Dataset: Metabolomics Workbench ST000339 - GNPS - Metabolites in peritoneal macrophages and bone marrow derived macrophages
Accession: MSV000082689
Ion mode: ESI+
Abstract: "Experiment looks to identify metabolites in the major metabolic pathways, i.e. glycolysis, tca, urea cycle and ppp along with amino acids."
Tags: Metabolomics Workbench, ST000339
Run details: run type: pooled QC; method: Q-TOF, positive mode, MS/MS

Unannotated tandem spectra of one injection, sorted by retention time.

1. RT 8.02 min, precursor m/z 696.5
INTENSE: 89.1 103.1 309.3 309.9 551.5 679.5
MODERATE: 309.3 311.6 327.9 594.2

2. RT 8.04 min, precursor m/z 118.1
INTENSE: 58.1
MODERATE: 41.8 55.1 57.9 58.1 69.0 85.5 88.6 91.3 104.9

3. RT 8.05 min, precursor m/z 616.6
INTENSE: 135.0 412.9 616.6
MODERATE: 44.0 100.1 132.5 227.9 330.9 425.0 588.6

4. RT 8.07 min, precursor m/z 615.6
INTENSE: 615.6
MODERATE: 47.0 121.4 151.7 177.1 232.8 242.1 331.2 430.8 615.3

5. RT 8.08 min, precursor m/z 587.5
INTENSE: 567.6 587.4 587.5 587.8
MODERATE: 50.7 79.4 93.1 447.9 451.9 587.7

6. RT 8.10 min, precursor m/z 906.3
INTENSE: 207.0 281.1 341.0 355.1 429.1 429.1 503.1
MODERATE: 221.1 489.1 683.3

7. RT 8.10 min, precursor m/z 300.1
INTENSE: 45.0 106.1
MODERATE: 45.1 93.1 154.9 220.5 241.8 280.8 282.1 300.1

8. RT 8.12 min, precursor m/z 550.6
INTENSE: 550.6
MODERATE: 54.6 69.2 71.1 198.1 208.5 390.2 404.8 550.8
FAINT: 267.7

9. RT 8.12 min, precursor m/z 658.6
INTENSE: 125.5 133.1 658.6
MODERATE: 47.1 80.1 162.2 412.4 604.6 647.4 658.7

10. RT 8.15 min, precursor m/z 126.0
INTENSE: 41.0
MODERATE: 44.8 51.5 58.1 60.9 66.2 79.7 109.1 113.9 118.5

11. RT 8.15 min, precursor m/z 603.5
INTENSE: 603.5
MODERATE: 85.9 151.1 152.0 223.1 254.2 271.9 275.8 462.8 473.6

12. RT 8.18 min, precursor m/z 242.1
INTENSE: 78.0 106.1 106.1 200.1 213.1
MODERATE: 52.0 70.7 101.2 197.6 236.6
